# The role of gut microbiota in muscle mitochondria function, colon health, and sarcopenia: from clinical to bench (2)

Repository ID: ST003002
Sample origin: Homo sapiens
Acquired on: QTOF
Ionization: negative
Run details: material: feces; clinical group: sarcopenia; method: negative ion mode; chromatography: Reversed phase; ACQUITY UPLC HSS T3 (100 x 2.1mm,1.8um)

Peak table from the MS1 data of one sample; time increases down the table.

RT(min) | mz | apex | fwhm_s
1.12 | 257.070 | 5.9e2 | 4
1.12 | 185.062 | 5.9e2 | 2
1.12 | 230.067 | 5.6e2 | 13
1.12 | 370.099 | 5.3e2 | 2
1.12 | 215.058 | 5.1e2 | 7
1.12 | 218.067 | 5.0e2 | 4
1.12 | 263.076 | 4.8e2 | 2
1.12 | 88.988 | 4.4e2 | 3
1.12 | 212.056 | 4.4e2 | 7
1.12 | 306.090 | 4.3e2 | 2
1.12 | 307.101 | 4.3e2 | 2
1.12 | 359.075 | 4.1e2 | 2
1.12 | 274.094 | 4.0e2 | 2
1.12 | 201.124 | 3.5e2 | 3
1.12 | 162.057 | 3.5e2 | 8
1.12 | 232.083 | 3.4e2 | 3
1.12 | 114.056 | 3.4e2 | 4
1.12 | 100.041 | 3.4e2 | 2
1.13 | 245.114 | 1.2e3 | 6
1.13 | 82.954 | 1.0e3 | 2
1.13 | 214.072 | 9.5e2 | 3
1.13 | 287.077 | 8.3e2 | 6
1.13 | 275.077 | 7.4e2 | 4
1.13 | 94.030 | 7.4e2 | 4
1.13 | 341.064 | 7.1e2 | 3
1.13 | 233.066 | 7.1e2 | 2
1.13 | 126.057 | 6.3e2 | 2
1.13 | 234.098 | 6.2e2 | 2
1.13 | 231.135 | 5.7e2 | 3
1.13 | 271.083 | 5.5e2 | 11
1.13 | 277.091 | 5.4e2 | 2
1.13 | 203.056 | 5.3e2 | 9
1.13 | 133.051 | 4.9e2 | 3
1.13 | 235.080 | 4.8e2 | 2
1.13 | 231.051 | 4.8e2 | 7
1.13 | 289.141 | 4.6e2 | 2
1.13 | 87.009 | 4.5e2 | 3
1.13 | 97.960 | 4.4e2 | 12
1.13 | 272.079 | 4.2e2 | 6
1.13 | 199.024 | 4.1e2 | 2
1.13 | 289.094 | 4.0e2 | 6
1.13 | 129.020 | 3.4e2 | 13
1.13 | 240.089 | 3.2e2 | 3
1.13 | 98.026 | 3.2e2 | 2
1.14 | 229.072 | 6.2e2 | 16
1.14 | 113.025 | 5.9e2 | 6
1.14 | 205.071 | 5.5e2 | 20
1.14 | 242.068 | 5.0e2 | 7
1.14 | 202.071 | 4.5e2 | 6
1.14 | 201.040 | 4.5e2 | 2
1.14 | 172.062 | 4.2e2 | 7
1.14 | 247.083 | 4.1e2 | 6
1.14 | 155.036 | 3.8e2 | 2
1.14 | 234.045 | 2.9e2 | 2
1.15 | 279.038 | 1.2e3 | 3
1.15 | 306.057 | 1.1e3 | 3
1.15 | 142.051 | 7.5e2 | 4
1.15 | 281.036 | 4.6e2 | 3
1.15 | 662.226 | 4.1e2 | 2
1.15 | 175.062 | 3.4e2 | 2
1.15 | 200.056 | 9.8e2 | 16
1.15 | 317.099 | 6.4e2 | 6
1.15 | 178.036 | 5.0e2 | 3
1.15 | 173.045 | 4.9e2 | 7
1.16 | 235.073 | 5.0e2 | 2
1.16 | 157.051 | 3.8e2 | 2
1.16 | 115.041 | 3.4e2 | 6
1.16 | 258.062 | 3.1e2 | 6
1.16 | 292.139 | 2.8e2 | 2
1.17 | 173.082 | 6.8e2 | 5
1.17 | 254.068 | 3.6e2 | 3
1.18 | 161.045 | 8.7e2 | 7
1.18 | 241.081 | 3.9e2 | 5
1.18 | 350.072 | 3.6e2 | 5
1.18 | 245.035 | 3.1e2 | 3
1.19 | 259.129 | 7.6e2 | 8
1.19 | 281.077 | 6.8e2 | 3
1.19 | 229.035 | 5.7e2 | 6
1.19 | 259.083 | 3.7e2 | 7
1.20 | 186.077 | 1.2e3 | 4
1.20 | 131.035 | 6.0e2 | 8
1.20 | 124.041 | 4.7e2 | 8
1.20 | 288.076 | 4.6e2 | 5
1.20 | 290.928 | 4.0e2 | 2
1.20 | 87.045 | 5.9e2 | 7
1.20 | 220.991 | 5.2e2 | 4
1.21 | 198.041 | 1.3e3 | 7
1.21 | 154.052 | 5.9e2 | 11
1.21 | 228.052 | 3.6e2 | 3
1.21 | 258.099 | 3.0e2 | 5
1.22 | 116.018 | 8.0e2 | 4
1.22 | 128.018 | 3.7e2 | 2
1.22 | 199.063 | 3.4e2 | 3
1.22 | 119.036 | 3.4e2 | 4
1.23 | 315.129 | 6.8e2 | 3
1.23 | 195.052 | 4.8e2 | 2
1.23 | 159.066 | 4.5e2 | 4
1.23 | 201.040 | 4.5e2 | 5
1.24 | 238.072 | 6.9e2 | 11
1.24 | 265.078 | 6.7e2 | 3
1.24 | 175.972 | 3.5e2 | 2
1.24 | 272.929 | 2.6e2 | 3
1.25 | 94.030 | 1.1e3 | 4
1.25 | 206.022 | 7.6e2 | 4
1.25 | 240.993 | 6.4e2 | 5
1.25 | 210.940 | 5.6e2 | 3
1.25 | 221.987 | 5.5e2 | 5
1.25 | 296.007 | 5.3e2 | 3
1.25 | 271.923 | 3.8e2 | 2
1.25 | 249.903 | 3.5e2 | 3
1.25 | 241.884 | 8.6e2 | 4
1.25 | 285.880 | 7.4e2 | 4
1.25 | 99.009 | 6.8e2 | 4
1.25 | 120.039 | 5.6e2 | 7
1.25 | 279.857 | 4.9e2 | 3
1.25 | 194.082 | 4.2e2 | 2
1.26 | 127.871 | 9.6e2 | 23
1.26 | 251.987 | 3.2e2 | 3
1.27 | 277.860 | 5.8e2 | 3
1.28 | 285.108 | 1.3e3 | 6
1.28 | 254.068 | 7.7e2 | 6
1.29 | 150.042 | 1.1e3 | 4
1.29 | 258.062 | 4.7e2 | 3
1.29 | 142.051 | 3.1e2 | 4
1.30 | 267.073 | 1.4e3 | 4
1.30 | 165.042 | 8.7e2 | 5
1.30 | 263.044 | 8.4e2 | 3
1.30 | 153.032 | 5.9e2 | 4
1.30 | 389.905 | 4.3e2 | 3
1.30 | 353.929 | 3.8e2 | 2
1.30 | 393.893 | 3.5e2 | 7
1.30 | 384.934 | 3.3e2 | 7
1.30 | 289.093 | 3.2e2 | 6
1.30 | 103.040 | 1.3e3 | 4
1.30 | 229.902 | 5.5e2 | 3
1.30 | 387.908 | 5.4e2 | 3
1.30 | 351.931 | 5.2e2 | 3
1.30 | 229.035 | 3.5e2 | 3
1.30 | 125.002 | 2.7e2 | 2
1.31 | 247.081 | 2.6e2 | 2
1.32 | 227.904 | 1.2e3 | 5
1.32 | 282.084 | 6.4e2 | 4
1.32 | 143.035 | 2.9e2 | 4
1.33 | 217.071 | 7.8e2 | 7
1.33 | 201.124 | 6.5e2 | 5
1.33 | 228.052 | 5.4e2 | 5
1.33 | 147.067 | 5.0e2 | 4
1.34 | 242.067 | 4.7e2 | 7
1.34 | 284.027 | 4.4e2 | 3
1.34 | 145.050 | 3.4e2 | 4
1.34 | 129.056 | 3.3e2 | 18
1.35 | 97.961 | 3.9e2 | 38
1.35 | 85.030 | 2.6e2 | 2
1.36 | 103.920 | 8.1e2 | 34
1.36 | 193.816 | 3.3e2 | 11
1.37 | 201.835 | 3.6e2 | 12
1.38 | 245.897 | 3.3e2 | 2
1.38 | 214.072 | 2.8e2 | 9
1.39 | 184.885 | 4.8e2 | 13
1.39 | 243.898 | 3.8e2 | 6
1.39 | 311.086 | 3.1e2 | 7
1.41 | 146.966 | 8.7e2 | 133
1.42 | 180.831 | 3.0e2 | 8
1.43 | 135.031 | 6.4e2 | 6
1.43 | 223.847 | 6.1e2 | 13
1.43 | 254.069 | 3.3e2 | 7
1.44 | 254.067 | 4.5e2 | 19
1.44 | 181.839 | 3.0e2 | 11
1.44 | 115.040 | 5.1e2 | 19
1.44 | 287.053 | 4.0e2 | 3
1.45 | 121.923 | 3.2e2 | 5
1.46 | 280.028 | 6.6e2 | 9
1.46 | 102.056 | 3.7e2 | 8
1.46 | 209.947 | 3.6e2 | 3
1.46 | 186.883 | 3.2e2 | 5
1.46 | 167.881 | 3.2e2 | 5
1.47 | 159.066 | 7.1e2 | 5
1.47 | 215.140 | 5.9e2 | 9
1.47 | 232.975 | 3.5e2 | 6
1.47 | 158.847 | 3.4e2 | 19
1.47 | 185.876 | 2.7e2 | 2
1.48 | 179.841 | 7.0e2 | 24
1.48 | 201.802 | 6.1e2 | 35
1.48 | 158.082 | 4.1e2 | 7
1.49 | 189.957 | 1.3e3 | 75
1.49 | 495.169 | 7.3e2 | 6
1.49 | 222.830 | 6.7e2 | 101
1.49 | 141.017 | 4.3e2 | 33
1.49 | 302.066 | 3.6e2 | 3
1.49 | 197.903 | 3.6e2 | 16
1.50 | 178.834 | 1.0e3 | 36
1.50 | 263.023 | 8.3e2 | 6
1.50 | 228.051 | 4.8e2 | 13
1.50 | 209.949 | 4.6e2 | 23
1.50 | 468.149 | 4.2e2 | 4
1.50 | 112.041 | 3.1e2 | 3
1.51 | 981.016 | 4.1e2 | 122
1.52 | 175.061 | 5.9e2 | 7
1.53 | 277.905 | 5.8e2 | 5
1.53 | 241.928 | 5.1e2 | 6
